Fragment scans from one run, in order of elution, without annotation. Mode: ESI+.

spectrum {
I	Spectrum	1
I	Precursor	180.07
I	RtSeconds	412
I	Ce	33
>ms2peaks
• 123.05=4
• 131.88=10
• 132.99=69
• 133.93=68
• 135.01=22
• 136.08=2
• 145.01=2
• 146.90=6
• 151.03=8
• 152.07=4
• 161.12=12
• 162.09=19
• 163.04=100
• 180.14=2
}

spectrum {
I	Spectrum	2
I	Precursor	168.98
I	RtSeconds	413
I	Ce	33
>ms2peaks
• 84.89=1
• 109.01=1
• 121.92=4
• 123.04=4
• 132.02=1
• 133.07=1
• 136.13=1
• 136.92=2
• 139.98=9
• 141.07=100
• 149.92=14
• 150.91=28
• 152.01=9
}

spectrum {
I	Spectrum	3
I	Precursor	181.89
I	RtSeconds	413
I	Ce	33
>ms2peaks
• 132.96=44
• 134.02=100
• 134.94=35
• 135.96=5
• 148.89=6
• 149.98=1
• 152.93=1
• 161.03=2
• 161.91=3
• 162.98=7
• 163.97=12
• 164.97=3
}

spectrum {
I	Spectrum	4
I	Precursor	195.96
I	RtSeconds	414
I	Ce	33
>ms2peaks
• 132.98=1
• 134.03=1
• 135.08=2
• 149.02=2
• 150.11=1
• 151.04=1
• 163.15=29
• 163.97=100
• 166.90=2
• 168.17=1
• 177.22=13
• 178.02=12
• 178.92=8
• 181.89=5
}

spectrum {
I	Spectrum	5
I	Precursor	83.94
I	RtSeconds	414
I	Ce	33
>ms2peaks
• 83.86=100
}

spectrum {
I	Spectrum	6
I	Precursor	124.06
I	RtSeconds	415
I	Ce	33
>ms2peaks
• 56.78=1
• 67.94=6
• 78.96=1
• 94.96=2
• 106.04=5
• 106.98=100
• 123.88=64
}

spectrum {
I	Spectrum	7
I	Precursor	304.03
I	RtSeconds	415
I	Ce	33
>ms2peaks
• 111.10=1
• 199.13=19
• 271.98=2
• 285.30=2
• 286.83=100
}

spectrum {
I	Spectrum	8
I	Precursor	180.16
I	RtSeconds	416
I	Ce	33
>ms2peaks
• 123.08=2
• 131.97=8
• 133.05=78
• 133.95=100
• 135.01=24
• 136.13=2
• 146.97=3
• 148.07=2
• 151.16=5
• 152.08=3
• 160.97=10
• 161.99=17
• 162.99=72
• 180.04=2
}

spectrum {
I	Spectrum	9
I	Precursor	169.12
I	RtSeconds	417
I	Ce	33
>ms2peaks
• 84.78=1
• 108.90=1
• 121.96=4
• 122.99=4
• 131.90=1
• 133.03=1
• 137.00=1
• 140.14=11
• 141.09=100
• 149.95=11
• 151.02=28
• 151.97=11
}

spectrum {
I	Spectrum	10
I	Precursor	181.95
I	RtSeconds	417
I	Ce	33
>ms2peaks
• 133.06=54
• 134.09=100
• 135.08=41
• 136.12=5
• 148.79=3
• 150.00=1
• 153.03=1
• 160.91=3
• 162.02=3
• 163.12=10
• 163.96=15
• 165.10=4
• 180.24=1
}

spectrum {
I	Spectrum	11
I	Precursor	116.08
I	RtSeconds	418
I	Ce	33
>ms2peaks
• 55.89=1
• 68.83=1
• 69.86=1
• 83.35=4
• 83.97=100
• 84.86=1
• 86.83=7
• 87.90=3
• 96.77=10
• 97.94=3
• 98.91=3
• 116.01=78
}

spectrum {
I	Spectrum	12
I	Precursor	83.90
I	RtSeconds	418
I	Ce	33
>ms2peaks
• 84.03=100
}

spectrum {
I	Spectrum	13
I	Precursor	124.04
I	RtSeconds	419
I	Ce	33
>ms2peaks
• 56.89=1
• 67.81=6
• 78.86=1
• 94.92=3
• 105.92=5
• 106.95=100
• 123.95=62
}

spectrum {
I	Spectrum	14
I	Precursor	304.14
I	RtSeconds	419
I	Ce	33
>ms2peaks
• 110.94=2
• 199.07=19
• 286.18=19
• 286.92=100
}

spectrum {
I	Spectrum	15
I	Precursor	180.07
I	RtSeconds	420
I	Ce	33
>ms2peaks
• 123.05=3
• 132.05=12
• 132.99=71
• 134.05=83
• 134.95=21
• 144.85=2
• 146.98=5
• 147.97=3
• 150.96=10
• 152.04=5
• 161.07=17
• 162.12=26
• 163.01=100
• 180.09=3
}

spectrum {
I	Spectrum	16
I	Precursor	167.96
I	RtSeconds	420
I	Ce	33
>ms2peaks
• 83.91=15
• 84.94=5
• 120.99=36
• 122.06=16
• 123.10=7
• 130.94=3
• 131.95=5
• 134.83=7
• 138.94=12
• 139.91=36
• 149.06=42
• 149.94=100
• 151.06=61
• 167.81=6
}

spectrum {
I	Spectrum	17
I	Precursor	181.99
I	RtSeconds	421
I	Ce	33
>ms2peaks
• 104.99=1
• 133.05=50
• 134.04=100
• 135.01=40
• 136.04=6
• 149.01=1
• 150.00=1
• 152.84=2
• 153.96=1
• 160.96=2
• 161.92=4
• 163.02=6
• 163.93=17
• 165.10=3
}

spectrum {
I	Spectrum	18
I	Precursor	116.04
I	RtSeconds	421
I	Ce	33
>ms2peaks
• 55.94=2
• 68.95=1
• 69.83=2
• 72.71=1
• 73.96=1
• 83.83=100
• 84.77=1
• 86.96=6
• 87.94=4
• 96.88=13
• 97.94=3
• 99.02=2
• 115.88=83
}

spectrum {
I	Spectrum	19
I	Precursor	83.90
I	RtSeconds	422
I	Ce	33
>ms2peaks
• 82.95=1
• 83.89=100
}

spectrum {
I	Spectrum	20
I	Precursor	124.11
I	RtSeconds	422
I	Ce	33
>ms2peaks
• 56.87=1
• 67.94=6
• 78.96=2
• 94.92=2
• 106.06=4
• 106.90=100
• 123.97=55
}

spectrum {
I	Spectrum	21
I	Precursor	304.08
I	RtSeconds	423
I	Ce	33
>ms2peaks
• 110.96=2
• 198.58=2
• 199.19=19
• 285.29=4
• 286.34=23
• 286.98=100
}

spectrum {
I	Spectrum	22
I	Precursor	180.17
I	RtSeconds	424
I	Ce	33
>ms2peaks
• 122.88=4
• 131.93=8
• 133.02=72
• 134.01=100
• 134.98=24
• 136.05=2
• 146.85=3
• 148.02=2
• 150.98=6
• 152.03=3
• 161.02=9
• 162.01=20
• 163.04=81
• 179.90=3
}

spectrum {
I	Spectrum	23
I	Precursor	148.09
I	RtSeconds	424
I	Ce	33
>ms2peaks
• 73.93=1
• 87.05=1
• 87.95=2
• 100.91=9
• 101.85=44
• 102.95=1
• 119.00=5
• 119.96=2
• 120.99=6
• 128.84=35
• 129.92=100
• 130.93=26
• 131.91=1
• 148.36=8
}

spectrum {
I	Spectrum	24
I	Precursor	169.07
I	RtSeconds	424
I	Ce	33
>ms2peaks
• 84.95=1
• 109.05=1
• 121.98=4
• 123.03=4
• 124.91=1
• 131.91=1
• 132.99=1
• 140.26=12
• 141.12=100
• 149.90=10
• 150.92=27
• 151.87=10
}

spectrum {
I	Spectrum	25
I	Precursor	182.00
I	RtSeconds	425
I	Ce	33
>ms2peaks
• 104.81=2
• 133.02=49
• 134.01=100
• 134.97=40
• 135.96=6
• 149.01=2
• 149.99=1
• 152.99=2
• 154.06=1
• 161.00=1
• 162.01=3
• 163.22=11
• 163.93=19
• 164.96=4
}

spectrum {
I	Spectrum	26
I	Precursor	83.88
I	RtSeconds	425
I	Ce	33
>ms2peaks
• 83.06=2
• 83.98=100
}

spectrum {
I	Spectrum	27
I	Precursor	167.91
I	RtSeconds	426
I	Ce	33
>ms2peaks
• 83.88=10
• 85.04=3
• 106.94=3
• 120.93=42
• 122.08=21
• 122.98=7
• 131.99=3
• 136.00=3
• 138.86=16
• 139.94=33
• 149.03=36
• 149.96=100
• 151.01=61
• 167.87=5
}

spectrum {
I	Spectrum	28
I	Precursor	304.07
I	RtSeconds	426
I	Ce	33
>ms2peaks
• 110.93=2
• 199.15=19
• 257.10=1
• 285.36=3
• 286.29=18
• 286.93=100
}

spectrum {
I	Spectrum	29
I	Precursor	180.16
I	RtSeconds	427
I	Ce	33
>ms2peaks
• 123.00=4
• 132.05=12
• 132.91=74
• 134.05=100
• 134.99=28
• 135.95=3
• 144.93=3
• 148.03=3
• 151.07=7
• 152.04=4
• 160.96=13
• 162.00=20
• 162.99=86
• 180.09=3
}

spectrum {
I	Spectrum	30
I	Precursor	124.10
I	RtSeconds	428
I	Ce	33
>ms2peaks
• 67.97=6
• 78.95=2
• 95.03=2
• 106.90=100
• 123.87=64
}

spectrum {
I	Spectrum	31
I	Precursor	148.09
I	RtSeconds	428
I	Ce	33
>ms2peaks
• 73.95=1
• 86.95=1
• 87.96=3
• 101.08=13
• 102.02=38
• 103.06=2
• 118.85=7
• 120.02=2
• 120.98=8
• 128.96=43
• 130.03=100
• 130.97=29
• 132.02=2
• 148.16=6
}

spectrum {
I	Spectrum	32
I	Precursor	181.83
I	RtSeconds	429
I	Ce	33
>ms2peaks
• 133.02=50
• 134.03=100
• 135.08=37
• 136.05=5
• 148.91=1
• 153.02=2
• 160.96=2
• 162.07=3
• 163.17=9
• 163.98=19
• 165.05=4
• 180.15=1
}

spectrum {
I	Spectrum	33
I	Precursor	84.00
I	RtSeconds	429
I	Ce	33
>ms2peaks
• 82.87=1
• 83.82=100
}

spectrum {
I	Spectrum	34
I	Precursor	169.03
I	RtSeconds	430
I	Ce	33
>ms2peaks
• 84.95=1
• 122.02=5
• 122.99=4
• 125.05=1
• 131.75=1
• 133.02=1
• 140.10=10
• 140.94=100
• 149.97=13
• 151.03=28
• 152.12=8
}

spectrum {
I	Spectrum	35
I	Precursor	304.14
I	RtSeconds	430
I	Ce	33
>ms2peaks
• 111.06=1
• 199.15=16
• 285.49=3
• 286.88=100
}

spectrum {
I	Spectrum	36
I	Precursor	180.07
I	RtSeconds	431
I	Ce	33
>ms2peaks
• 122.94=4
• 132.08=14
• 132.99=63
• 134.07=72
• 135.05=29
• 136.03=3
• 144.97=2
• 146.96=4
• 150.91=6
• 152.08=6
• 161.07=16
• 162.15=22
• 163.06=100
• 180.15=2
}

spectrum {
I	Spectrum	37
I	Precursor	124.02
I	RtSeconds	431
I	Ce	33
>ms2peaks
• 56.98=1
• 67.89=6
• 78.94=2
• 94.99=3
• 106.01=4
• 106.92=100
• 123.87=65
}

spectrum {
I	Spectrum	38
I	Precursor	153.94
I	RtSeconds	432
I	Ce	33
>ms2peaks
• 92.98=1
• 95.03=1
• 106.97=3
• 107.93=1
• 108.90=3
• 111.06=1
• 120.93=2
• 124.97=6
• 125.99=4
• 135.16=23
• 135.90=100
• 136.98=4
• 154.01=4
}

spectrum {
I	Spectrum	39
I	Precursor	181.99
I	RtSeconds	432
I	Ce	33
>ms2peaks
• 104.96=1
• 133.01=48
• 133.99=100
• 135.03=41
• 136.10=6
• 153.00=2
• 154.06=1
• 160.96=3
• 161.96=3
• 163.19=9
• 163.99=27
• 165.06=4
• 180.05=1
}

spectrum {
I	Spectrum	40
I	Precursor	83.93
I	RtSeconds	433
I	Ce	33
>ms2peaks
• 82.86=2
• 83.84=100
}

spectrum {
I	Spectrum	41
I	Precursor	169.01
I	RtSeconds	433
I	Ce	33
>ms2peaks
• 85.00=1
• 122.04=4
• 122.98=3
• 132.95=1
• 140.05=8
• 140.98=100
• 149.97=13
• 151.04=27
• 152.08=8
}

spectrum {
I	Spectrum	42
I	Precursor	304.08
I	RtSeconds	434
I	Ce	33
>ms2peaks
• 111.02=1
• 198.95=18
• 285.15=2
• 286.00=6
• 286.81=100
}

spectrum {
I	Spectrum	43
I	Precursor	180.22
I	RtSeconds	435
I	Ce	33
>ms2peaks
• 123.02=4
• 132.16=9
• 133.05=75
• 134.08=100
• 135.05=29
• 135.98=2
• 137.06=1
• 147.96=2
• 150.99=5
• 152.00=2
• 160.97=9
• 162.16=20
• 163.06=74
• 179.98=3
}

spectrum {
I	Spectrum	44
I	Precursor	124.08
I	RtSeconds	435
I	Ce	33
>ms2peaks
• 56.97=1
• 67.73=7
• 78.82=3
• 81.01=1
• 94.99=4
• 106.12=8
• 106.86=100
• 124.01=65
}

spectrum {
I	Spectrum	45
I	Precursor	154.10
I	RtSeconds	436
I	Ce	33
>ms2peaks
• 94.93=1
• 107.06=3
• 109.02=3
• 110.95=1
• 120.90=1
• 124.89=6
• 125.85=3
• 135.19=14
• 135.89=100
• 136.99=5
• 153.91=3
}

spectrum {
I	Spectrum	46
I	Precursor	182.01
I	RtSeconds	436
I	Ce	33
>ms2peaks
• 104.99=1
• 132.93=51
• 133.89=100
• 134.98=41
• 135.94=6
• 153.03=1
• 160.89=2
• 161.86=4
• 163.28=12
• 163.93=32
• 164.98=4
• 180.14=1
• 181.98=1
}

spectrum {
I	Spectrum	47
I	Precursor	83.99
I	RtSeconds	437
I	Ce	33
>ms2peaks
• 83.91=100
}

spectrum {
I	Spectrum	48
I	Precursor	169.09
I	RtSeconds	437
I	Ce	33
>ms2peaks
• 121.96=4
• 122.91=4
• 124.94=1
• 140.18=9
• 141.13=100
• 149.93=8
• 150.90=26
• 152.08=8
}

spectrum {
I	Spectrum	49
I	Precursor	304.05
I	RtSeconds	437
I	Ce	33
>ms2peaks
• 111.11=1
• 198.46=2
• 199.09=17
• 285.34=2
• 286.16=13
• 286.90=100
}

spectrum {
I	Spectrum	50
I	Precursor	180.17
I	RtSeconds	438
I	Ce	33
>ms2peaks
• 122.99=3
• 132.00=8
• 133.04=76
• 134.08=100
• 135.06=27
• 136.12=2
• 144.89=2
• 150.89=3
• 151.98=3
• 153.00=1
• 161.03=11
• 162.05=17
• 163.01=72
• 180.15=2
}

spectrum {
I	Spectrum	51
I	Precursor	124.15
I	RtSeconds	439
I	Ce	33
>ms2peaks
• 67.78=6
• 78.99=2
• 94.70=3
• 96.96=1
• 106.17=5
• 106.92=100
• 123.88=78
}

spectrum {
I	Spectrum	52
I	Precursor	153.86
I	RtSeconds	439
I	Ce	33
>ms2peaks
• 95.01=1
• 106.78=4
• 107.93=1
• 108.96=3
• 120.94=2
• 125.00=6
• 125.97=3
• 134.29=2
• 135.15=15
• 135.85=100
• 136.83=3
• 154.07=3
}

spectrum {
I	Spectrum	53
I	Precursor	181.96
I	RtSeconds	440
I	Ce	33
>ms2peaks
• 104.87=1
• 133.09=50
• 134.08=100
• 135.04=35
• 136.05=6
• 152.95=1
• 154.04=1
• 160.97=2
• 162.01=3
• 163.19=11
• 163.91=27
• 165.07=4
• 180.08=1
}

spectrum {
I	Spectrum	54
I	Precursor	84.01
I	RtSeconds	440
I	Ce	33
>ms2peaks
• 83.82=100
}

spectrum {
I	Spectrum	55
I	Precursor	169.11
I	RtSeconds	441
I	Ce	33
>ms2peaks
• 122.01=4
• 123.14=6
• 125.04=1
• 133.02=1
• 140.01=8
• 141.03=100
• 149.99=8
• 151.01=27
• 152.07=9
}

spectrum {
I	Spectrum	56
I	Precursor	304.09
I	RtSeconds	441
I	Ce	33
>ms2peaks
• 111.03=2
• 199.19=19
• 284.66=2
• 286.13=18
• 286.90=100
}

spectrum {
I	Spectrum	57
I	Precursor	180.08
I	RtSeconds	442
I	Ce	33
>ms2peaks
• 119.08=2
• 122.90=3
• 131.89=12
• 132.98=77
• 133.95=89
• 135.07=25
• 136.10=2
• 145.05=2
• 151.08=5
• 151.90=2
• 160.91=13
• 161.94=20
• 162.99=100
• 180.13=3
}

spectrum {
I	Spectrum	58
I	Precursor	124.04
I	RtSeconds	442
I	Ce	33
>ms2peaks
• 56.85=1
• 67.91=6
• 78.83=4
• 80.87=1
• 95.00=3
• 95.86=1
• 104.82=1
• 106.09=5
• 107.00=100
• 123.92=78
}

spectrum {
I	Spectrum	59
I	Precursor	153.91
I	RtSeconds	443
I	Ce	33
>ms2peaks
• 94.95=2
• 96.99=1
• 106.99=4
• 108.16=1
• 108.98=4
• 111.02=1
• 120.93=3
• 124.90=6
• 125.95=3
• 135.20=25
• 135.98=100
• 136.96=4
• 154.00=4
}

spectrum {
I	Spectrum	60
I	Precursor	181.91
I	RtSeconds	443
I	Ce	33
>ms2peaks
• 133.03=51
• 134.03=100
• 135.01=42
• 136.10=5
• 152.98=1
• 153.90=1
• 160.99=2
• 162.00=3
• 163.05=6
• 163.93=26
• 165.04=3
• 180.14=1
}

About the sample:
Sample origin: Nicotiana tabacum
Run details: material: leaf; strain: White Burley; method: LC-MS positive ion mode, Thermo LTQ
Data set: M-CMV infected Nicotiana tabacum
